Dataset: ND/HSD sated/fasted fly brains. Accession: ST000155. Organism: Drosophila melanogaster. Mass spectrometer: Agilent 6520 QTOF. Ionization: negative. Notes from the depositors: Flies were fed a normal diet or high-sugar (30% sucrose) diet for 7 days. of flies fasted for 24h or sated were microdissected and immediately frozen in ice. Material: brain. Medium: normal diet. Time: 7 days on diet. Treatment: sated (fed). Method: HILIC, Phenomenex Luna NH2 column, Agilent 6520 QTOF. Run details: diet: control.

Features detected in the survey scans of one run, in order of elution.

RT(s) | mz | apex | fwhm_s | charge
448 | 285.047 | 8.8e2 | 6 | -
449 | 210.921 | 1.7e3 | 32 | -
449 | 286.910 | 1.3e3 | 37 | -
449 | 98.952 | 1.1e3 | 8 | -
450 | 880.022 | 2.4e3 | 24 | -
450 | 691.975 | 2.0e3 | 5 | -
450 | 120.039 | 1.8e3 | 4 | -
450 | 270.879 | 1.5e3 | 64 | -
450 | 794.012 | 1.4e3 | 6 | -
450 | 1030.011 | 1.3e3 | 38 | -
450 | 958.971 | 1.2e3 | 17 | -
450 | 1031.975 | 1.2e3 | 6 | -
450 | 969.000 | 1.2e3 | 5 | -
450 | 994.026 | 7.3e2 | 9 | -
452 | 730.570 | 8.0e2 | 56 | -
453 | 352.853 | 9.5e2 | 4 | -
454 | 233.044 | 1.3e3 | 47 | -
454 | 176.980 | 1.1e3 | 11 | -
455 | 233.924 | 7.9e2 | 46 | -
457 | 156.950 | 1.4e3 | 14 | -
457 | 209.068 | 7.6e2 | 29 | -
458 | 286.911 | 1.4e3 | 62 | -
458 | 115.074 | 1.2e3 | 50 | -
459 | 256.234 | 8.6e2 | 9 | -
463 | 138.941 | 8.4e2 | 31 | -
464 | 235.179 | 8.7e2 | 17 | -
465 | 247.045 | 2.1e3 | 84 | -
465 | 233.925 | 8.2e2 | 11 | -
466 | 180.033 | 1.3e3 | 23 | -
466 | 281.248 | 7.2e2 | 11 | -
467 | 124.991 | 2.4e3 | 24 | -
469 | 254.904 | 1.1e3 | 29 | -
470 | 256.238 | 8.0e2 | 31 | -
470 | 152.935 | 7.9e2 | 43 | -
470 | 379.080 | 7.5e2 | 5 | -
470 | 310.896 | 6.9e2 | 8 | -
472 | 860.538 | 7.1e2 | 37 | -
473 | 176.928 | 9.2e2 | 30 | -
475 | 337.215 | 9.7e2 | 9 | -
475 | 206.010 | 9.5e2 | 9 | -
476 | 235.182 | 8.4e2 | 59 | -
477 | 983.990 | 1.2e3 | 12 | -
477 | 288.908 | 8.4e2 | 46 | -
478 | 435.084 | 1.4e3 | 25 | 1
478 | 417.073 | 9.8e2 | 10 | -
480 | 171.012 | 1.9e3 | 14 | -
481 | 143.107 | 1.7e3 | 136 | -
482 | 156.948 | 1.4e3 | 44 | -
483 | 249.030 | 1.1e3 | 10 | -
483 | 206.010 | 9.2e2 | 28 | -
483 | 177.038 | 8.5e2 | 37 | -
483 | 281.250 | 7.0e2 | 12 | -
484 | 716.527 | 9.1e2 | 12 | -
489 | 341.109 | 1.1e3 | 17 | -
489 | 380.976 | 8.0e2 | 16 | -
490 | 210.922 | 1.9e3 | 45 | -
490 | 358.876 | 7.1e2 | 25 | -
491 | 337.213 | 2.2e3 | 18 | -
491 | 539.140 | 7.4e2 | 9 | -
491 | 281.251 | 7.4e2 | 9 | -
491 | 284.264 | 7.1e2 | 8 | -
491 | 396.861 | 7.0e2 | 55 | -
492 | 134.973 | 9.4e2 | 115 | -
492 | 88.041 | 7.7e2 | 54 | -
493 | 258.920 | 1.9e3 | 197 | -
493 | 249.033 | 1.1e3 | 9 | -
493 | 355.226 | 8.5e2 | 6 | -
493 | 212.914 | 7.0e2 | 10 | -
494 | 741.525 | 8.9e2 | 43 | -
497 | 120.036 | 9.0e2 | 10 | -
497 | 212.908 | 7.7e2 | 5 | -
497 | 958.972 | 7.6e2 | 79 | -
499 | 135.031 | 7.9e2 | 19 | -
500 | 186.975 | 7.2e2 | 14 | -
501 | 194.938 | 2.3e3 | 169 | -
501 | 130.991 | 8.2e2 | 9 | -
502 | 342.230 | 1.0e3 | 18 | -
502 | 687.545 | 7.2e2 | 31 | -
503 | 261.057 | 7.8e2 | 21 | -
504 | 253.018 | 7.2e2 | 28 | -
505 | 192.902 | 1.1e3 | 102 | -
505 | 193.056 | 1.1e3 | 12 | -
506 | 247.045 | 2.0e3 | 24 | -
507 | 94.981 | 7.3e2 | 21 | -
508 | 254.905 | 9.2e2 | 42 | -
508 | 233.923 | 8.0e2 | 53 | -
508 | 186.972 | 7.8e2 | 6 | -
508 | 539.135 | 7.2e2 | 29 | -
509 | 208.070 | 1.5e3 | 42 | -
509 | 254.959 | 8.8e2 | 28 | -
509 | 177.040 | 8.6e2 | 19 | -
509 | 199.172 | 8.4e2 | 8 | -
509 | 209.066 | 7.1e2 | 24 | -
510 | 285.099 | 1.8e3 | 96 | -
510 | 249.027 | 1.3e3 | 9 | -
510 | 691.981 | 1.1e3 | 9 | -
510 | 1031.983 | 8.7e2 | 10 | -
510 | 281.249 | 8.0e2 | 12 | -
511 | 270.882 | 1.5e3 | 17 | -
511 | 292.891 | 1.3e3 | 74 | -
511 | 156.946 | 1.3e3 | 20 | -
513 | 247.047 | 1.8e3 | 7 | -
513 | 256.236 | 7.5e2 | 67 | -
513 | 435.087 | 7.4e2 | 8 | -
514 | 234.923 | 7.2e2 | 17 | -
514 | 288.905 | 7.1e2 | 9 | -
515 | 585.340 | 1.5e3 | 13 | -
516 | 210.920 | 2.1e3 | 13 | -
516 | 156.951 | 1.3e3 | 12 | -
517 | 233.044 | 1.1e3 | 14 | -
518 | 176.929 | 9.3e2 | 62 | -
518 | 586.343 | 7.5e2 | 12 | -
519 | 121.029 | 8.3e2 | 66 | -
520 | 193.054 | 1.4e3 | 61 | -
520 | 281.252 | 8.3e2 | 10 | -
521 | 116.963 | 2.5e3 | 122 | -
523 | 210.916 | 1.6e3 | 22 | -
523 | 132.936 | 1.5e3 | 47 | -
525 | 281.248 | 7.6e2 | 6 | -
525 | 247.055 | 7.5e2 | 13 | -
526 | 983.994 | 1.3e3 | 21 | -
526 | 138.941 | 1.0e3 | 23 | -
526 | 800.579 | 7.4e2 | 7 | -
527 | 61.989 | 1.3e3 | 16 | -
528 | 285.046 | 7.0e2 | 19 | -
529 | 316.117 | 1.9e3 | 45 | -
529 | 242.079 | 1.4e3 | 31 | -
529 | 270.879 | 1.1e3 | 25 | -
530 | 318.096 | 1.1e3 | 30 | -
530 | 352.079 | 8.0e2 | 16 | -
531 | 836.542 | 1.1e3 | 12 | 1
532 | 171.006 | 1.3e3 | 30 | -
533 | 270.206 | 1.8e3 | 15 | -
533 | 177.041 | 7.8e2 | 12 | -
534 | 232.923 | 2.1e3 | 12 | 1
537 | 770.533 | 2.1e3 | 11 | 1
537 | 571.287 | 2.1e3 | 10 | 1
537 | 800.543 | 1.3e3 | 10 | -
539 | 701.508 | 8.5e2 | 11 | -
540 | 826.495 | 1.8e3 | 13 | 1
540 | 798.528 | 1.1e3 | 10 | -
542 | 844.479 | 1.0e3 | 19 | 1
543 | 699.494 | 1.9e3 | 14 | 1
543 | 392.762 | 8.8e2 | 12 | -
544 | 774.530 | 1.6e3 | 15 | -
544 | 842.471 | 7.3e2 | 5 | -
546 | 227.201 | 1.7e3 | 25 | -
546 | 210.914 | 7.7e2 | 13 | -
547 | 235.181 | 1.3e3 | 20 | -
547 | 199.169 | 9.1e2 | 32 | -
548 | 697.479 | 1.9e3 | 12 | 1
549 | 842.456 | 9.4e2 | 16 | -
550 | 149.987 | 1.1e3 | 10 | -
551 | 281.248 | 9.3e2 | 40 | -
551 | 316.118 | 9.1e2 | 11 | -
551 | 771.503 | 9.0e2 | 17 | -
552 | 279.233 | 9.2e2 | 21 | -
553 | 695.463 | 2.3e3 | 13 | 1
553 | 112.984 | 7.0e2 | 8 | -
555 | 770.499 | 1.9e3 | 16 | -
555 | 838.433 | 9.1e2 | 12 | 1
555 | 984.005 | 9.0e2 | 8 | -
555 | 824.475 | 8.9e2 | 25 | -
556 | 693.449 | 2.4e3 | 15 | 1
556 | 840.443 | 1.1e3 | 16 | -
557 | 768.483 | 8.6e2 | 15 | 1
557 | 413.210 | 8.0e2 | 14 | -
557 | 256.192 | 7.1e2 | 12 | -
559 | 816.425 | 2.5e3 | 13 | 1
560 | 691.434 | 1.4e3 | 14 | -
560 | 277.216 | 7.7e2 | 16 | -
561 | 316.114 | 9.3e2 | 20 | -
562 | 796.445 | 1.1e3 | 12 | -
562 | 794.445 | 8.7e2 | 15 | 1
562 | 777.446 | 7.5e2 | 9 | -
563 | 776.447 | 1.4e3 | 14 | 1
564 | 249.034 | 1.2e3 | 26 | -
564 | 181.070 | 1.1e3 | 9 | -
564 | 435.084 | 7.1e2 | 14 | -
565 | 285.100 | 1.4e3 | 52 | -
565 | 342.228 | 7.7e2 | 12 | -
567 | 115.076 | 1.3e3 | 33 | -
568 | 983.997 | 8.2e2 | 13 | -
569 | 336.898 | 1.1e3 | 30 | -
569 | 233.921 | 7.1e2 | 13 | -
570 | 728.450 | 1.4e3 | 10 | -
570 | 483.116 | 1.0e3 | 24 | -
572 | 728.558 | 1.0e3 | 13 | -
572 | 795.927 | 7.0e2 | 17 | -
573 | 210.923 | 1.7e3 | 13 | -
574 | 247.044 | 2.3e3 | 67 | -
574 | 156.949 | 1.0e3 | 38 | -
574 | 807.987 | 8.2e2 | 10 | -
575 | 341.243 | 7.3e2 | 18 | -
576 | 210.927 | 1.7e3 | 8 | -
576 | 728.555 | 1.1e3 | 34 | 1
577 | 742.537 | 9.7e2 | 41 | -
579 | 210.922 | 1.7e3 | 47 | -
579 | 1034.993 | 7.5e2 | 77 | -
580 | 177.042 | 8.4e2 | 10 | -
